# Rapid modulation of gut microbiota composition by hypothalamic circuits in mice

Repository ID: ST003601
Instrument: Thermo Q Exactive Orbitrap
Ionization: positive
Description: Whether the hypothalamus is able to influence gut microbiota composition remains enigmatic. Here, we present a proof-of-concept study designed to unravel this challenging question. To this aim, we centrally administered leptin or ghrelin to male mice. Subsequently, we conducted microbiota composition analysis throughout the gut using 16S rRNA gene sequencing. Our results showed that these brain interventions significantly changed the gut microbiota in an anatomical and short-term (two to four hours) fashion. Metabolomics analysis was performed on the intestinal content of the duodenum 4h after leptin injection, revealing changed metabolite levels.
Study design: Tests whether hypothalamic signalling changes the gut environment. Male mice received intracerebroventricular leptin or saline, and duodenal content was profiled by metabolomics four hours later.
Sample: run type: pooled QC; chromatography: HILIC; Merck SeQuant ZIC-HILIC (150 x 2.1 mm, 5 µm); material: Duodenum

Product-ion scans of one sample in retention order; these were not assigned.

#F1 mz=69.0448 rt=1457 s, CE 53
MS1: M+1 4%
53.574:14 56.288:13 57.876:15 60.486:14 64.713:14 67.436:14 69.045:999

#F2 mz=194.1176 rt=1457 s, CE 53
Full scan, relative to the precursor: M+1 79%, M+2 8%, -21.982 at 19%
58.065:190 95.049:212 107.049:999 135.044:703 136.951:167 149.060:187 194.118:881

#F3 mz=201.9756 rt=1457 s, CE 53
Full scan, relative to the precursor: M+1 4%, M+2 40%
51.593:722 56.918:646 60.384:764 64.214:764 66.877:751 69.263:726 74.111:711 75.386:715 78.369:747 118.649:999 144.789:799 180.275:869

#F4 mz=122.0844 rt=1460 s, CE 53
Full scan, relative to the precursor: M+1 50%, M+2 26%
75.076:999 105.070:82 110.900:50 122.085:102

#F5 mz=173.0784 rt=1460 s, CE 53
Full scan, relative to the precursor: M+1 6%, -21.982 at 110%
69.070:41 86.097:999 132.102:257 173.079:79

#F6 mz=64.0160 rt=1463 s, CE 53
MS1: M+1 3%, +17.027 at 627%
50.042:177 50.592:193 51.416:187 51.622:206 51.641:212 51.872:203 51.876:239 52.373:195 53.457:230 53.478:241 54.902:262 55.528:231 55.678:232 57.657:248 57.928:257 58.150:258 61.649:248 64.018:999

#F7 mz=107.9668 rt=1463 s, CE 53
53.006:479 66.016:549 92.003:999

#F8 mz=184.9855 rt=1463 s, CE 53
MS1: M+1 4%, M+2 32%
53.342:801 54.697:810 60.031:679 60.966:715 124.891:763 162.456:999

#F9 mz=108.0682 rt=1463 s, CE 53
53.903:794 83.712:999 88.896:879

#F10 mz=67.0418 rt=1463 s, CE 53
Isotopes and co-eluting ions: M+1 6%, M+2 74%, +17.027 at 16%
51.699:982 53.281:852 60.370:979 64.413:999

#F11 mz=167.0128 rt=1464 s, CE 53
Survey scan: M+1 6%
51.077:278 67.997:305 84.110:296 92.003:396 112.053:367 121.084:999

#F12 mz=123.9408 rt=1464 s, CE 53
59.068:183 77.091:999 77.934:180 97.016:173

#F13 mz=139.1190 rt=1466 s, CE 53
50.904:139 68.892:149 92.110:999 99.888:160 121.040:178 139.123:212

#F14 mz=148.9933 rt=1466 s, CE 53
58.434:696 79.547:999 86.008:856 89.207:833 145.667:953

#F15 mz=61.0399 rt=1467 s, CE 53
61.029:381 61.040:914 61.078:125 61.084:999

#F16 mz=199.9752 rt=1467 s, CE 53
127.014:884 187.004:999 193.796:781 195.043:811

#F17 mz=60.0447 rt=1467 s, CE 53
60.045:76 60.056:14 60.081:999

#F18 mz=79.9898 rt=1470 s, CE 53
57.840:999 58.594:789 61.984:839

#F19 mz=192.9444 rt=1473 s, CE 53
61.296:834 89.464:934 167.127:999

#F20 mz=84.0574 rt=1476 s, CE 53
56.050:999 71.006:799 80.983:963

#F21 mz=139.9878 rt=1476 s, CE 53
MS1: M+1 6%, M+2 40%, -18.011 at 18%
52.144:412 56.406:487 56.917:445 70.292:515 92.001:999 104.635:515 106.710:565 111.295:497

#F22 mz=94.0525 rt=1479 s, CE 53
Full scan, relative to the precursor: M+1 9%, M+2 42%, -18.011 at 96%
50.694:878 51.372:746 51.470:726 52.019:900 61.999:921 82.187:909 86.686:999 87.360:917

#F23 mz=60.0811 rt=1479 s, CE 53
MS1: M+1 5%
60.045:69 60.056:13 60.081:999

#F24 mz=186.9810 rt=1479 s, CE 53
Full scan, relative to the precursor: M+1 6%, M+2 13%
53.272:708 58.527:800 62.929:812 66.297:676 78.849:787 177.834:999

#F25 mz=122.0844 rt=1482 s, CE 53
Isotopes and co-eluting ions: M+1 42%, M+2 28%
75.076:999 105.070:100 122.085:163

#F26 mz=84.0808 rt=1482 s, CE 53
84.044:269 84.056:235 84.064:307 84.081:999

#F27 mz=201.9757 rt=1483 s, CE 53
51.575:523 53.348:481 58.182:559 64.541:758 88.353:692 92.002:999 108.421:593 126.701:580 134.190:621 154.562:636

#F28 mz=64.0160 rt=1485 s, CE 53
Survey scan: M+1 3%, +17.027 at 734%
53.135:317 53.438:330 57.859:375 64.018:999

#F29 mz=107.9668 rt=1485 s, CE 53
52.565:764 63.894:885 75.203:820 87.281:999

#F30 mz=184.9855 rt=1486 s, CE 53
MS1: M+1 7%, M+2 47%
53.811:667 64.480:787 64.588:791 66.907:884 82.172:999 117.599:963 128.292:900 149.389:832 174.394:837

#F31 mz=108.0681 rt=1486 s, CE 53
58.256:683 78.165:864 78.781:812 81.045:999 85.787:832 95.717:841 96.864:801

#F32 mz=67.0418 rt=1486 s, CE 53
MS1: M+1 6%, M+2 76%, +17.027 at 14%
56.382:999

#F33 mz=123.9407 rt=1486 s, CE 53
59.068:384 73.084:217 77.091:999 112.040:273

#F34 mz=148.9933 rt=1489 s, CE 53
51.556:909 58.582:944 60.824:999

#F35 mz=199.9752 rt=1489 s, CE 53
77.647:846 77.882:904 140.336:938 147.774:999

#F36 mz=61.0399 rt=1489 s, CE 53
61.029:402 61.040:879 61.084:999

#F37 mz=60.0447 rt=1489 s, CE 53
60.045:70 60.056:15 60.081:999

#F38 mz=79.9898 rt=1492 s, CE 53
51.051:601 53.022:999

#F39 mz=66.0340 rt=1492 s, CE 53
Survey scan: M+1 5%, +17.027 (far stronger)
53.580:32 60.073:31 66.034:999

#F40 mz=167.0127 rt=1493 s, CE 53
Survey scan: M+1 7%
92.002:393 97.077:240 104.057:524 121.084:999 136.137:282

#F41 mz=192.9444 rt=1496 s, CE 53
53.707:795 63.858:883 66.736:821 122.256:999 129.630:853 181.946:900

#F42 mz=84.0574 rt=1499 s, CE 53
51.905:560 53.023:661 56.050:863 84.056:999

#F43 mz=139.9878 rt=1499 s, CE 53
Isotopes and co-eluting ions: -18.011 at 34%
56.050:345 81.959:390 92.003:999

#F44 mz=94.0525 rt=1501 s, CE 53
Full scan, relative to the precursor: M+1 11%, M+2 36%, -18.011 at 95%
52.019:999 81.780:495 94.052:530

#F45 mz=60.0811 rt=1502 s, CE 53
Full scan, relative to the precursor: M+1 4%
60.045:70 60.056:19 60.081:999

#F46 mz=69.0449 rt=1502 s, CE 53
51.131:14 54.749:17 61.524:19 63.397:17 64.618:18 69.045:999

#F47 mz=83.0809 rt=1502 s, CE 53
50.656:778 50.855:917 61.138:877 68.903:999 71.944:916

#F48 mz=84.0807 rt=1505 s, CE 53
56.050:305 84.081:999

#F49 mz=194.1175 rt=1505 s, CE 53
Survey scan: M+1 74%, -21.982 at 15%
53.039:186 95.050:263 107.049:868 135.044:999 194.117:879

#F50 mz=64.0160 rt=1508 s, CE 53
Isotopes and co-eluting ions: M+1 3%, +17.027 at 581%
50.916:382 52.319:424 52.738:453 53.453:395 57.810:400 60.365:356 64.018:999

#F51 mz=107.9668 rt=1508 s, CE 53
58.019:721 92.001:999 92.029:826

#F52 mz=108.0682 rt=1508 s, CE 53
51.495:830 52.999:933 62.290:925 68.340:999

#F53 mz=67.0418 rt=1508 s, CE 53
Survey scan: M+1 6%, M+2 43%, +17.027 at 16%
66.034:744 67.029:999

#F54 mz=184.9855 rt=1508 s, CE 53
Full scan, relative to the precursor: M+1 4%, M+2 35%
58.502:823 66.440:845 74.331:873 79.482:958 81.204:950 92.004:863 118.415:999 135.515:816

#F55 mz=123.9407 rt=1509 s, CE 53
59.068:271 77.091:999

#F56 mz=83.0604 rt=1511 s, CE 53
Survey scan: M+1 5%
75.480:999

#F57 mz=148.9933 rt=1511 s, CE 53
55.197:663 56.389:695 59.753:999 122.703:968

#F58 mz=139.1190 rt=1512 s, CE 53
92.110:999 105.076:196 121.039:205

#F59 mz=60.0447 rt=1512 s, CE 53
60.045:97 60.056:18 60.081:999

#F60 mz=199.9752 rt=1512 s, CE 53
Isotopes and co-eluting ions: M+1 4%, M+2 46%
55.197:779 77.120:747 97.504:999 100.615:818 155.574:824 170.329:842 183.700:922

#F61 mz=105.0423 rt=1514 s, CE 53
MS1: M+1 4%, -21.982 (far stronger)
64.016:999

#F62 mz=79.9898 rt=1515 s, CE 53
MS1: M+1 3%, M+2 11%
51.192:833 53.022:999 56.711:848 61.414:903 62.321:969

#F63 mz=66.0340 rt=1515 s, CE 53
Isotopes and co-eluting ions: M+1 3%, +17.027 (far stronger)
57.962:33 66.034:999

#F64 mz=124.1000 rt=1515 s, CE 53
59.068:389 77.091:999

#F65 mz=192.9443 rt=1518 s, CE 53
56.583:754 69.707:773 78.678:949 92.001:894 141.766:971 160.585:999 187.607:947

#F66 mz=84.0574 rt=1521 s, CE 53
56.050:561 84.056:999

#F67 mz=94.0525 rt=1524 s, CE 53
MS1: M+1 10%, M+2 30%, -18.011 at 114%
50.574:453 52.019:999 81.005:591 81.891:566

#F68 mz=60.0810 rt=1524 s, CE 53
52.057:5 60.081:999

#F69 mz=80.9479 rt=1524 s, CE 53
53.998:332 54.034:999

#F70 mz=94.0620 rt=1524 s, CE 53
52.019:999 53.019:559 55.344:542 78.672:599 80.041:618

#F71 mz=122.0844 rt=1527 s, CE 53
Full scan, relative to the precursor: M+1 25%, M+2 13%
75.076:999 80.948:63 92.004:78 105.070:70 118.105:49 122.085:229

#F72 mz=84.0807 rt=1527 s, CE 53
56.050:184 84.081:999

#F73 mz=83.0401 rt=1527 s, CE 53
52.610:802 52.828:960 52.840:865 53.083:999 54.539:769 72.985:915

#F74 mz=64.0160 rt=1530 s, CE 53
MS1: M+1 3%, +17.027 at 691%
64.019:999
